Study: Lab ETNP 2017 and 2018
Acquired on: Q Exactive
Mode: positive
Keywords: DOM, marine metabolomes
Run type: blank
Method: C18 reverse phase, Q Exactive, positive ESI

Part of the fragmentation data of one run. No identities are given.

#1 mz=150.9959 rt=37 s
  [82.0139,0.082]
  [86.9928,0.106]
  [100.0244,0.469]
  [105.0034,0.256]
  [110.0087,0.092]
  [118.0350,0.150]
  [123.0139,0.050]
  [128.0193,1.000]
  [146.0299,0.175]

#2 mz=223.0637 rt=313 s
  [91.0572,0.048]
  [112.9666,0.046]
  [121.0647,0.054]
  [131.0853,0.072]
  [145.0643,0.039]
  [149.0230,0.093]
  [176.9815,0.057]
  [177.1273,0.060]
  [199.9971,0.041]
  [205.1224,0.054]
  [207.0329,0.047]
  [209.0113,0.080]
  [210.9068,0.038]
  [223.0637,1.000]

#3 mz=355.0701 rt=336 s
  [82.9450,0.035]
  [90.9768,0.040]
  [91.0574,1.000]
  [93.0366,0.034]
  [114.0734,0.077]
  [201.2557,0.015]
  [242.1334,0.015]
  [268.9783,0.233]
  [285.0096,0.704]
  [303.0206,0.144]
  [308.9002,0.030]
  [355.0705,0.551]

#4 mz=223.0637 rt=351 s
  [93.9715,0.152]
  [95.0857,0.125]
  [117.8639,0.136]
  [130.0323,0.140]
  [147.1172,0.245]
  [148.9980,0.155]
  [149.0238,0.461]
  [164.0821,0.472]
  [223.0639,1.000]

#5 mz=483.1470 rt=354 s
  [91.0574,0.117]
  [223.0640,0.149]
  [224.0647,0.108]
  [225.0432,0.252]
  [226.0434,0.204]
  [227.0214,0.063]
  [235.2413,0.057]
  [286.0084,0.076]
  [299.0616,0.222]
  [300.0636,0.412]
  [356.0702,0.177]
  [360.0287,0.060]
  [430.0890,0.114]
  [483.1512,1.000]

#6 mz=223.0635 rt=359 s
  [91.0575,0.037]
  [107.0693,0.034]
  [123.0803,0.052]
  [149.0237,0.065]
  [164.0820,0.178]
  [177.0546,0.035]
  [207.0322,0.074]
  [209.0121,0.082]
  [223.0638,1.000]

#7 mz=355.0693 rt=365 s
  [84.0692,0.020]
  [85.0648,0.021]
  [91.0573,1.000]
  [93.0367,0.041]
  [95.1166,0.020]
  [114.0734,0.062]
  [268.9783,0.192]
  [285.0096,0.752]
  [303.0192,0.177]
  [308.0250,0.031]
  [355.0699,0.605]

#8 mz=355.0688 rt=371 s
  [75.0262,0.023]
  [91.0573,1.000]
  [93.0367,0.034]
  [114.0733,0.071]
  [266.9989,0.028]
  [268.9781,0.221]
  [285.0096,0.773]
  [303.0202,0.187]
  [339.0389,0.015]
  [355.0700,0.648]

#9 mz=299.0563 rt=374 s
  [91.0575,0.137]
  [104.0135,0.098]
  [109.0072,0.107]
  [111.0805,0.130]
  [129.0531,0.106]
  [268.9969,0.279]
  [283.0504,0.151]
  [285.0292,1.000]

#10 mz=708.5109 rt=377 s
  [91.8699,0.037]
  [112.8805,0.034]
  [210.9942,0.034]
  [327.0781,0.095]
  [383.1406,0.234]
  [439.2040,0.500]
  [440.2056,0.035]
  [452.9049,0.038]
  [495.2664,1.000]
  [497.2699,0.064]
  [551.3278,0.471]
  [553.3375,0.037]
  [607.3915,0.428]
  [663.4514,0.316]

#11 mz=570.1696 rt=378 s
  [91.0574,0.192]
  [167.0551,0.073]
  [223.0631,0.564]
  [225.0429,0.489]
  [227.0217,0.108]
  [268.9785,0.066]
  [281.0508,0.120]
  [283.0298,0.044]
  [285.0099,0.122]
  [299.0618,1.000]
  [355.0696,0.408]
  [476.3372,0.038]
  [486.2824,0.046]

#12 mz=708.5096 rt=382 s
  [327.0782,0.126]
  [383.1405,0.301]
  [439.2037,0.503]
  [440.2080,0.035]
  [441.2116,0.029]
  [495.2659,1.000]
  [496.2678,0.053]
  [497.2712,0.079]
  [551.3289,0.445]
  [553.3336,0.048]
  [607.3909,0.527]
  [609.4013,0.044]
  [663.4530,0.381]
  [665.4521,0.031]
